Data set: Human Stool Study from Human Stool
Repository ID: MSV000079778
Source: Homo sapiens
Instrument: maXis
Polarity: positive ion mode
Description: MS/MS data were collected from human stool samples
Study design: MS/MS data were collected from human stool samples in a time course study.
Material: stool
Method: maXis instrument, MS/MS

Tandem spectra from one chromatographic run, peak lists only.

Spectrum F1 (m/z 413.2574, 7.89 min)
98.058(454)
107.084(748)
119.083(6386)
131.087(435)
133.064(473)
135.077(1816)
136.090(441)
139.984(435)
147.114(876)
155.009(435)
157.099(435)
168.106(473)
175.950(460)
240.079(448)
279.192(467)
286.137(633)
301.142(556)
310.188(492)
317.243(448)
329.377(454)
379.123(479)
413.255(9999)

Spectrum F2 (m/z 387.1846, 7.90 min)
101.055(306)
121.097(236)
129.067(308)
145.098(288)
147.115(426)
171.110(313)
175.011(9999)
176.014(421)
177.017(252)
181.020(380)
193.023(352)
227.043(919)
231.071(1721)
232.078(323)
241.192(226)
249.085(275)
275.062(1882)
313.206(254)
331.124(6347)
332.125(655)
333.132(326)
387.188(270)

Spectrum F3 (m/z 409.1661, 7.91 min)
58.925(542)
109.098(513)
145.096(810)
147.121(535)
150.143(477)
155.069(477)
192.021(477)
211.095(470)
219.085(477)
245.153(571)
253.159(600)
290.829(731)
309.248(1808)
310.252(665)
339.214(513)
345.042(477)
355.260(1135)
356.264(868)
357.221(513)
367.098(477)
371.184(542)
409.166(9999)

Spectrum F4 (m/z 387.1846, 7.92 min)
101.060(319)
145.103(328)
147.113(678)
175.012(9999)
176.017(840)
177.019(419)
181.024(485)
193.022(778)
227.043(1294)
231.073(872)
233.076(291)
243.076(362)
243.201(279)
249.080(271)
275.061(1704)
276.063(262)
283.108(279)
301.120(302)
309.246(305)
331.123(4665)
332.123(1228)
387.184(262)

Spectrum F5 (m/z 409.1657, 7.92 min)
123.119(769)
126.093(662)
140.057(740)
143.081(604)
162.129(662)
187.057(691)
193.118(828)
200.143(623)
225.152(652)
245.129(682)
252.271(672)
267.158(643)
271.110(701)
275.156(613)
309.245(2005)
337.243(886)
340.141(643)
349.139(886)
355.259(847)
357.271(964)
376.229(759)
409.166(9999)

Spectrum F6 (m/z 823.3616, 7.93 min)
129.104(298)
164.823(222)
270.214(262)
299.131(286)
331.124(328)
355.259(271)
373.272(404)
387.187(316)
392.191(280)
409.166(1204)
410.169(596)
411.194(265)
419.875(219)
436.110(262)
437.183(9999)
438.130(234)
438.187(2973)
439.186(660)
449.709(222)
586.601(267)
591.430(219)
652.773(222)

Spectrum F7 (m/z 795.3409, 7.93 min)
197.130(1122)
200.111(1152)
360.205(1271)
387.185(2571)
388.198(1078)
406.234(1610)
409.165(9999)
410.175(4314)
411.162(1315)
411.200(1256)
413.250(1108)
428.222(1137)
437.180(2614)
438.186(1359)
496.222(1373)
505.667(1196)
511.256(1078)
524.191(1048)
572.242(1093)
591.652(1063)
602.786(1122)
637.020(1122)

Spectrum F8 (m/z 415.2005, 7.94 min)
91.054(1350)
105.068(778)
107.085(2014)
119.084(9999)
120.087(2905)
131.084(735)
133.063(1265)
135.079(3618)
147.113(834)
161.131(685)
171.114(657)
211.146(876)
231.162(636)
241.186(608)
253.180(579)
254.197(572)
255.212(572)
285.175(579)
331.123(615)
358.278(586)
381.306(961)
413.258(3293)

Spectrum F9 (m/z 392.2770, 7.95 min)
119.085(1820)
145.098(5146)
147.112(2242)
148.120(1841)
149.129(2785)
159.114(2737)
163.146(1841)
171.111(1326)
185.127(1904)
199.145(1777)
201.160(1742)
209.126(1417)
214.154(1255)
215.174(1361)
227.174(1312)
229.158(1996)
309.249(9999)
310.255(3886)
319.236(2052)
337.243(3208)
355.255(4604)
356.259(1742)

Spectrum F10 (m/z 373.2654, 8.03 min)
105.069(619)
107.081(934)
135.081(593)
146.110(628)
147.109(785)
166.127(602)
167.100(593)
171.114(637)
173.130(680)
186.940(576)
209.153(654)
211.201(1369)
229.157(785)
258.066(576)
268.258(9999)
269.260(2356)
270.258(1186)
290.917(619)
293.278(593)
295.803(602)
356.259(576)
357.269(916)

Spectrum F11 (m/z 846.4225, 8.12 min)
111.045(314)
119.084(6005)
120.090(1388)
129.052(224)
133.064(292)
135.078(2866)
136.081(465)
147.063(575)
207.096(236)
233.071(492)
281.132(2605)
282.133(373)
295.112(382)
299.241(239)
300.101(270)
367.146(273)
415.202(5620)
416.207(2113)
417.207(438)
432.228(321)
437.184(9999)
438.192(485)

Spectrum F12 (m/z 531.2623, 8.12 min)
103.055(1670)
118.087(4194)
119.084(9999)
120.085(1731)
129.099(1323)
133.061(5131)
135.084(2016)
136.077(1691)
146.052(1568)
146.100(1385)
166.089(1568)
243.955(1446)
246.174(1304)
259.059(1304)
263.120(1752)
273.824(1385)
345.245(1731)
347.050(1588)
385.215(1466)
391.219(1426)
437.182(1629)
529.296(2179)

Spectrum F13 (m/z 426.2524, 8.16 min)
119.081(1180)
131.965(894)
138.032(820)
155.009(1267)
155.041(1006)
173.026(969)
184.999(857)
211.240(870)
216.080(1006)
230.148(857)
251.060(857)
254.243(2087)
254.274(981)
281.245(1155)
285.239(9999)
286.240(2881)
291.172(894)
297.985(944)
368.169(845)
382.825(994)
392.223(882)
423.064(944)

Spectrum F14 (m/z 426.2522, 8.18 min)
95.083(812)
103.069(787)
123.112(762)
157.010(762)
166.058(824)
169.053(849)
184.202(787)
207.134(812)
211.200(949)
229.145(886)
233.115(774)
241.064(799)
254.241(2372)
255.252(762)
266.139(911)
273.075(787)
285.237(9999)
285.278(1273)
286.237(3208)
309.982(774)
327.133(799)
344.131(812)

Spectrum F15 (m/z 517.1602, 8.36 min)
122.103(1763)
156.033(1041)
175.144(1416)
184.073(1373)
244.070(1228)
283.048(1041)
284.129(1055)
286.109(1141)
313.695(1113)
323.223(1315)
341.209(1026)
372.231(1185)
373.766(2037)
389.688(997)
414.238(1113)
431.243(3005)
449.244(1878)
465.802(997)
467.262(1011)
514.845(1589)
515.363(1980)
517.159(9999)

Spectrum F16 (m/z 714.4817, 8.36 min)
123.111(303)
133.082(370)
144.083(358)
147.886(316)
155.061(341)
177.162(316)
239.979(337)
252.263(961)
264.262(786)
279.817(328)
282.272(9999)
283.277(1617)
300.284(1451)
322.247(503)
323.238(316)
357.275(619)
415.280(407)
425.204(303)
437.182(1247)
437.251(320)
438.184(653)
449.744(324)

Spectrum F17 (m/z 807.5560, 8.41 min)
357.271(395)
413.254(393)
415.273(9999)
416.276(2885)
417.278(453)
433.283(1487)
434.284(666)
437.187(380)

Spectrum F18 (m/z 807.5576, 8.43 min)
117.093(240)
155.067(361)
183.076(283)
213.127(305)
257.140(227)
357.276(416)
358.283(302)
411.199(289)
413.258(2115)
414.257(621)
415.220(393)
415.272(9999)
416.275(2086)
416.342(299)
417.288(338)
417.655(237)
420.027(244)
433.282(728)
433.356(227)
437.177(455)
438.191(543)
807.559(322)

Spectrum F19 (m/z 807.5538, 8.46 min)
155.071(519)
163.033(505)
177.107(654)
188.099(526)
192.090(555)
241.126(533)
357.276(740)
396.169(540)
412.246(505)
412.956(505)
413.258(4729)
414.261(2169)
414.331(548)
415.273(9999)
416.271(4018)
418.289(555)
433.276(1742)
434.287(512)
437.187(875)
507.119(569)
713.205(576)
761.221(505)

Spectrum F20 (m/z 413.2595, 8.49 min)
91.053(320)
93.068(351)
104.062(215)
105.069(210)
107.084(1349)
111.041(206)
117.067(288)
119.084(9999)
120.088(1221)
133.061(685)
135.078(2622)
136.082(204)
149.127(276)
227.181(208)
235.163(200)
357.273(204)
358.270(359)
413.254(311)

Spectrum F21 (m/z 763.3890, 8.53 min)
102.068(444)
109.064(456)
137.055(411)
201.060(406)
299.254(444)
303.118(528)
304.113(539)
347.243(539)
348.971(411)
349.191(9032)
350.196(1622)
351.202(433)
355.170(444)
358.097(439)
371.181(772)
387.204(511)
389.189(845)
392.180(456)
437.059(522)
437.184(9999)
438.189(3427)
439.201(684)

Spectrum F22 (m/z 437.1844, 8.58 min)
98.982(643)
129.072(425)
132.022(419)
136.072(590)
138.069(425)
145.106(484)
147.007(484)
155.007(832)
166.034(431)
167.035(431)
168.031(501)
205.125(478)
258.228(425)
259.088(566)
268.259(619)
299.252(4560)
303.113(1322)
313.192(566)
371.188(419)
401.337(496)
416.295(448)
437.183(9999)

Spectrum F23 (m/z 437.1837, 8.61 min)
98.987(679)
109.101(597)
159.112(487)
169.021(690)
201.157(441)
216.056(644)
217.118(418)
258.167(429)
259.113(742)
268.257(1623)
275.110(841)
279.730(516)
299.251(5341)
300.260(493)
303.113(905)
304.118(592)
336.299(424)
337.191(539)
343.007(412)
353.067(458)
355.213(632)
437.184(9999)

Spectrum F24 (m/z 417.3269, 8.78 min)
91.055(494)
107.085(1991)
117.064(413)
119.085(9999)
120.087(2190)
133.062(1433)
135.079(1932)
136.081(564)
137.985(408)
145.060(574)
151.065(419)
151.082(408)
157.097(816)
161.130(633)
163.148(515)
175.111(531)
230.103(537)
273.218(419)
299.046(1079)
331.200(440)
349.131(564)
373.212(429)

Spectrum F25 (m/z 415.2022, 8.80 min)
103.054(424)
105.067(557)
107.084(1401)
115.052(442)
117.067(508)
119.084(9999)
120.087(743)
133.062(1344)
134.067(504)
135.078(1936)
145.062(416)
145.101(469)
149.097(491)
183.060(438)
189.157(491)
210.959(376)
239.038(363)
273.210(438)
331.215(500)
337.192(486)
373.223(446)
397.311(416)

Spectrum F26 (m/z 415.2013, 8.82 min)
104.061(882)
107.084(2018)
108.084(695)
119.083(9999)
120.086(1877)
124.888(389)
133.065(861)
135.079(1193)
145.060(840)
146.059(394)
159.114(379)
188.115(394)
237.214(659)
243.139(493)
281.234(778)
299.048(534)
322.030(399)
337.193(550)
339.208(627)
355.202(845)
412.314(560)
413.243(467)

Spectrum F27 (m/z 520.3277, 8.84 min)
104.062(480)
104.104(2440)
120.016(474)
124.999(807)
130.955(544)
164.117(474)
180.098(455)
184.069(9999)
185.072(935)
206.928(442)
258.101(532)
271.074(423)
284.890(461)
285.141(429)
294.177(442)
299.819(442)
359.230(647)
379.138(423)
443.258(455)
502.323(922)
503.306(480)
520.327(2108)

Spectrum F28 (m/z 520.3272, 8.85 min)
104.104(2827)
117.041(405)
119.084(601)
124.996(525)
137.132(394)
163.147(405)
166.058(399)
184.024(465)
184.070(9999)
184.104(612)
185.074(875)
185.969(405)
255.206(437)
259.114(421)
268.000(383)
315.221(383)
337.262(1181)
338.187(388)
502.316(558)
517.342(476)
518.373(388)
520.328(1755)

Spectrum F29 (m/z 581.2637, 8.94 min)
119.078(609)
121.099(463)
142.937(463)
168.093(450)
175.084(475)
189.033(425)
217.063(456)
265.132(463)
298.132(456)
323.187(444)
373.218(577)
418.098(431)
437.188(564)
459.692(488)
478.222(469)
488.294(526)
522.250(609)
523.284(475)
537.237(754)
538.233(723)
563.256(761)
581.262(9999)

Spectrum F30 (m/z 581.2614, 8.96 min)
119.082(682)
130.047(871)
142.935(833)
166.015(644)
189.159(720)
214.150(786)
217.107(757)
245.224(720)
300.147(975)
331.940(720)
339.243(738)
351.113(814)
354.320(654)
358.068(729)
419.202(710)
455.729(682)
489.202(729)
522.245(1061)
536.285(691)
537.234(881)
579.435(654)
581.264(9999)

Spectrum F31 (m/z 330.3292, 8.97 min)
134.139(1066)
136.932(1291)
137.058(1666)
154.940(1021)
171.086(1036)
173.057(1126)
182.048(1081)
190.090(886)
208.229(916)
213.156(1216)
213.897(1186)
215.103(1546)
223.051(1036)
230.155(1306)
237.878(1066)
244.123(931)
280.289(961)
285.065(946)
285.174(946)
288.965(916)
312.318(1456)
330.328(9999)

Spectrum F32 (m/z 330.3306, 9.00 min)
121.066(1293)
127.010(1111)
139.108(1166)
141.094(1184)
150.094(1348)
159.112(1221)
161.051(1184)
163.084(1348)
193.006(1202)
203.148(1111)
213.938(1202)
214.092(1366)
215.098(1184)
228.106(1221)
238.077(1457)
253.077(1329)
257.976(1348)
267.175(1202)
285.176(1639)
312.314(1913)
324.178(1111)
330.331(9999)

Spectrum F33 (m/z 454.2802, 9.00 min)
59.007(1243)
109.102(1927)
147.117(1261)
159.113(1946)
164.031(1316)
173.129(1802)
177.086(1802)
182.797(1460)
185.116(1225)
191.175(1297)
205.117(1225)
213.087(1243)
233.150(2180)
240.121(1225)
282.272(2541)
285.246(1243)
299.311(1658)
313.267(9999)
313.307(1748)
314.266(2324)
321.040(1477)
392.352(1405)

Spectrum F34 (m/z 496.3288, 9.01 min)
105.111(837)
121.066(1028)
124.998(2810)
135.112(1399)
140.064(1208)
149.129(1064)
163.146(957)
165.103(1053)
166.117(789)
184.069(9999)
185.075(1064)
238.043(814)
247.239(789)
257.156(801)
301.077(1077)
321.257(873)
326.259(885)
390.658(837)
406.671(789)
414.299(837)
419.319(778)
496.334(1005)

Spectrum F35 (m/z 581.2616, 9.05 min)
130.063(1276)
133.083(1439)
193.085(1257)
228.920(1184)
232.125(1329)
235.108(1202)
296.018(1276)
322.120(1293)
326.329(1384)
332.023(1348)
335.757(1221)
396.229(1221)
428.728(1348)
444.197(1238)
464.135(1384)
468.384(1221)
505.284(1257)
522.248(1402)
523.259(1894)
537.248(1494)
563.264(1238)
581.261(9999)

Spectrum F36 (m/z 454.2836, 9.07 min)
98.987(615)
119.081(870)
133.101(1157)
145.103(1689)
155.007(944)
155.067(1075)
161.015(623)
196.086(583)
201.167(976)
203.173(1263)
211.147(583)
217.124(590)
247.177(623)
257.242(1025)
265.202(656)
282.271(3454)
283.274(804)
299.262(590)
301.018(640)
313.267(9999)
314.271(2370)
371.321(665)

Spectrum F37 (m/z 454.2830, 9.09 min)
95.084(379)
113.006(216)
113.061(216)
135.122(230)
155.005(247)
165.083(242)
173.016(329)
187.111(216)
189.111(233)
201.159(287)
216.055(278)
239.230(430)
257.244(287)
273.101(227)
282.273(1722)
283.277(576)
299.256(295)
311.180(244)
313.268(9999)
314.269(2104)
315.271(402)
320.164(289)

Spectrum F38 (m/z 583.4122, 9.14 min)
192.092(399)
248.970(270)
293.172(4043)
294.176(1208)
295.223(389)
311.182(9999)
312.185(1874)
312.241(298)
317.197(270)
329.193(8915)
329.237(438)
330.194(2661)
331.197(357)
339.339(270)
347.201(5122)
348.207(1373)
537.242(273)
553.225(270)
565.235(480)
566.233(455)
581.263(1103)
583.411(2798)

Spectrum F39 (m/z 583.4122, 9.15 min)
145.059(579)
155.066(409)
188.096(337)
270.849(400)
293.170(4428)
294.176(862)
296.137(436)
311.029(418)
311.182(9008)
312.187(1680)
313.180(651)
315.181(364)
329.193(9999)
330.194(1797)
347.202(6074)
348.204(1936)
349.180(341)
537.236(548)
565.227(449)
565.421(364)
581.261(1334)
583.412(2259)

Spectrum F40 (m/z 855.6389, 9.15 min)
293.170(251)
311.183(2191)
312.183(381)
329.193(3813)
330.195(625)
331.198(255)
347.203(2949)
348.203(457)
583.412(9999)
584.415(3459)
585.418(942)
587.400(218)

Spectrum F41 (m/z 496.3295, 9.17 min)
98.981(327)
104.106(2137)
124.997(1007)
155.009(218)
166.060(235)
184.070(9999)
185.073(839)
258.102(404)
313.263(1383)
314.277(236)
478.320(529)
479.324(244)
496.331(1180)

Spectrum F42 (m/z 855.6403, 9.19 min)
142.936(544)
144.075(247)
155.068(544)
248.105(244)
293.169(407)
311.184(1704)
317.192(329)
327.181(449)
329.192(3515)
330.195(506)
347.200(3532)
348.202(668)
440.180(272)
473.361(272)
495.170(311)
517.402(265)
581.399(293)
583.412(9999)
584.414(3183)
585.248(315)
585.418(417)
587.315(247)

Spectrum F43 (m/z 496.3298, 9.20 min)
98.982(418)
104.107(1455)
104.131(229)
124.997(900)
149.134(252)
165.087(441)
166.059(561)
184.070(9999)
185.075(647)
186.074(474)
238.252(201)
269.207(252)
313.268(1277)
314.269(204)
320.236(211)
478.317(721)
479.325(298)
496.333(1949)

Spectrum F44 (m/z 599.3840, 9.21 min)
133.091(1268)
199.024(1268)
226.065(1238)
251.066(1360)
252.078(1872)
278.078(1315)
280.136(1329)
283.090(1389)
307.126(1526)
308.139(7309)
309.145(7402)
310.146(2114)
311.140(2190)
317.198(1315)
325.146(2885)
326.154(2265)
327.155(9999)
328.156(3354)
329.152(2824)
329.221(1798)
345.167(1858)
599.393(2311)

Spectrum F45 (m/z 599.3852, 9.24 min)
133.082(1816)
139.028(1163)
169.995(1496)
238.059(1570)
295.219(2978)
299.106(2500)
306.117(1221)
307.126(1177)
307.152(1642)
308.136(5624)
309.144(9999)
310.148(2632)
311.143(1904)
325.160(1163)
326.149(3562)
327.153(7817)
327.223(2064)
328.153(3823)
329.148(1424)
331.172(1279)
513.280(1279)
538.440(1221)

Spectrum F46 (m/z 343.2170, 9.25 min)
91.064(809)
105.035(979)
106.076(744)
107.086(823)
114.964(914)
121.099(966)
161.881(809)
181.121(757)
185.131(809)
187.029(992)
216.112(783)
224.026(835)
225.047(862)
228.183(862)
234.128(809)
251.032(809)
280.898(1110)
281.138(823)
312.187(1136)
341.186(823)
341.207(1527)
343.219(9999)

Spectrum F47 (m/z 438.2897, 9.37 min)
133.098(977)
140.069(1171)
152.088(795)
161.963(784)
163.141(967)
173.096(1267)
173.130(1084)
201.156(1074)
203.177(881)
215.998(859)
225.170(773)
229.200(913)
251.186(827)
261.266(806)
266.279(9999)
267.204(806)
267.281(1600)
283.169(1042)
284.289(2309)
364.244(945)
392.323(945)
401.808(773)

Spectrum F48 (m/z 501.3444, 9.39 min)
127.988(705)
177.049(695)
183.999(803)
194.998(716)
223.161(695)
233.845(901)
234.137(836)
264.265(695)
289.009(705)
311.001(738)
325.152(803)
329.212(1346)
331.082(727)
331.201(716)
339.069(727)
371.162(738)
398.440(847)
415.721(847)
445.255(945)
451.221(814)
499.371(2030)
501.344(9999)

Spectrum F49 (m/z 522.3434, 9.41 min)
102.992(322)
104.106(1337)
106.065(322)
109.101(353)
121.101(601)
124.998(596)
155.004(427)
165.081(348)
173.015(536)
184.070(9999)
185.074(579)
186.071(374)
204.187(353)
254.071(353)
256.253(413)
258.104(705)
331.188(331)
339.281(1440)
340.281(483)
389.270(405)
504.334(409)
522.342(1745)

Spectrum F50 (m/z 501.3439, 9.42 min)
95.090(873)
102.062(570)
107.085(588)
120.961(633)
165.091(606)
172.132(597)
174.096(579)
177.162(972)
227.067(597)
227.149(606)
304.141(624)
310.192(668)
372.296(579)
382.000(597)
421.797(588)
445.258(775)
456.713(588)
487.034(641)
487.969(588)
498.357(1230)
499.357(1479)
501.346(9999)

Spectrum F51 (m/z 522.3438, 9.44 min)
104.106(1697)
105.108(560)
108.082(291)
109.098(436)
125.000(573)
155.006(932)
165.084(415)
184.069(9999)
185.073(1009)
186.073(338)
239.238(338)
258.103(295)
268.046(299)
289.245(295)
301.122(325)
339.281(1556)
345.186(513)
349.142(342)
407.858(316)
504.333(855)
505.337(325)
522.339(1586)

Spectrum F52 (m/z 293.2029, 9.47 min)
105.068(2257)
106.077(1119)
109.099(1138)
115.962(1431)
116.983(1156)
117.956(1615)
123.104(1156)
129.016(1229)
136.010(1394)
141.864(1542)
149.022(1119)
151.024(1174)
161.133(1615)
165.122(1211)
197.022(1138)
215.116(1487)
223.093(1670)
223.137(1266)
229.118(1138)
232.134(1394)
244.120(1156)
293.203(9999)

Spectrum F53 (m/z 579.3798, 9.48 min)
98.985(410)
144.081(460)
215.105(488)
254.119(510)
293.202(1251)
294.207(499)
305.222(527)
309.167(5429)
309.247(499)
310.172(881)
311.158(712)
311.182(662)
327.176(9999)
327.226(679)
328.179(2025)
330.193(527)
344.139(521)
345.186(9398)
346.189(2641)
347.193(437)
483.255(572)
579.380(2490)

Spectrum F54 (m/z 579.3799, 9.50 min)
102.066(533)
108.045(513)
163.016(466)
163.146(446)
166.089(460)
190.092(546)
219.745(480)
293.122(579)
293.202(3071)
309.166(4790)
310.171(926)
311.181(1260)
326.870(480)
327.075(573)
327.176(8769)
328.178(1572)
343.151(826)
345.187(9999)
346.191(2019)
347.195(473)
348.229(466)
579.379(2551)

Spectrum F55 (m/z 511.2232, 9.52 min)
110.069(249)
160.109(316)
169.022(264)
184.071(679)
232.131(257)
293.202(279)
309.163(381)
327.176(392)
327.283(271)
345.189(327)
368.200(271)
377.152(268)
379.180(392)
393.210(316)
438.192(440)
440.264(279)
451.208(275)
452.211(1339)
454.227(392)
461.890(260)
493.205(301)
511.224(9999)

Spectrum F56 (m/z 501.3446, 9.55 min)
107.087(411)
163.105(429)
171.112(503)
202.021(405)
229.155(435)
231.024(405)
233.077(675)
234.165(399)
293.202(534)
297.189(417)
314.298(411)
315.296(466)
326.386(442)
327.182(546)
330.125(546)
331.962(423)
374.232(435)
407.199(405)
413.082(417)
475.275(405)
499.363(1239)
501.345(9999)

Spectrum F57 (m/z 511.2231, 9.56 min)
110.034(625)
137.095(806)
175.142(788)
189.158(1350)
203.185(634)
206.964(707)
215.175(607)
272.130(643)
305.147(598)
314.270(707)
332.197(616)
337.265(616)
349.142(788)
355.196(824)
356.062(634)
384.016(607)
391.095(607)
452.214(1775)
453.209(616)
499.559(625)
509.300(924)
511.223(9999)

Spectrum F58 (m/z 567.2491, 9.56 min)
121.099(957)
124.081(970)
133.087(918)
140.071(918)
174.078(918)
271.218(1488)
293.204(9999)
294.207(5639)
295.211(957)
296.215(1100)
299.166(944)
310.133(1294)
345.183(1333)
448.236(1061)
457.190(931)
466.189(983)
467.198(1022)
467.258(1151)
493.224(931)
539.250(1784)
540.260(1138)
567.247(8070)

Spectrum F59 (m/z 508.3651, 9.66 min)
104.107(4575)
125.000(4553)
151.168(1942)
155.010(3147)
165.092(1473)
171.976(1517)
174.073(1584)
178.108(2053)
184.070(9999)
185.080(2478)
205.119(2433)
261.163(1540)
267.055(1473)
283.754(1786)
293.204(1584)
294.270(1495)
313.266(1897)
333.155(1608)
337.198(1608)
337.274(1584)
431.664(1673)
508.362(4509)

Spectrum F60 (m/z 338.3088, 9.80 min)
107.082(528)
109.097(424)
121.100(571)
123.084(503)
145.099(460)
146.952(503)
148.012(473)
161.136(411)
172.094(467)
175.147(663)
214.870(417)
225.153(454)
229.163(424)
255.289(436)
267.818(417)
268.295(9999)
269.293(1006)
295.167(436)
299.190(417)
319.190(577)
323.269(491)
338.308(4548)

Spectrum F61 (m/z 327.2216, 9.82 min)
91.967(914)
105.066(794)
109.099(1263)
111.979(806)
117.065(914)
123.038(1047)
125.095(722)
138.986(975)
139.984(818)
145.098(698)
152.117(758)
153.094(818)
171.122(770)
221.037(734)
233.067(903)
239.108(722)
241.150(758)
303.274(1155)
307.212(770)
309.159(926)
325.207(842)
327.223(9999)

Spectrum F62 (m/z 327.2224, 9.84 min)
93.071(950)
96.088(909)
109.096(950)
141.080(855)
142.073(868)
147.121(882)
148.116(855)
163.138(923)
188.111(1072)
188.151(841)
202.000(828)
227.275(828)
231.081(923)
235.093(828)
252.117(936)
282.306(991)
307.161(855)
309.173(1411)
310.098(909)
310.323(855)
325.212(1886)
327.222(9999)

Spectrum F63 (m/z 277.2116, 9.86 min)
94.065(1080)
121.024(1701)
126.118(1257)
133.975(843)
135.113(947)
146.091(902)
149.020(9999)
149.100(917)
150.024(2470)
160.106(976)
167.931(828)
169.057(1006)
173.135(1036)
175.144(1598)
181.159(843)
193.959(843)
195.102(1020)
206.103(1065)
236.118(887)
249.058(902)
255.225(1110)
268.180(858)
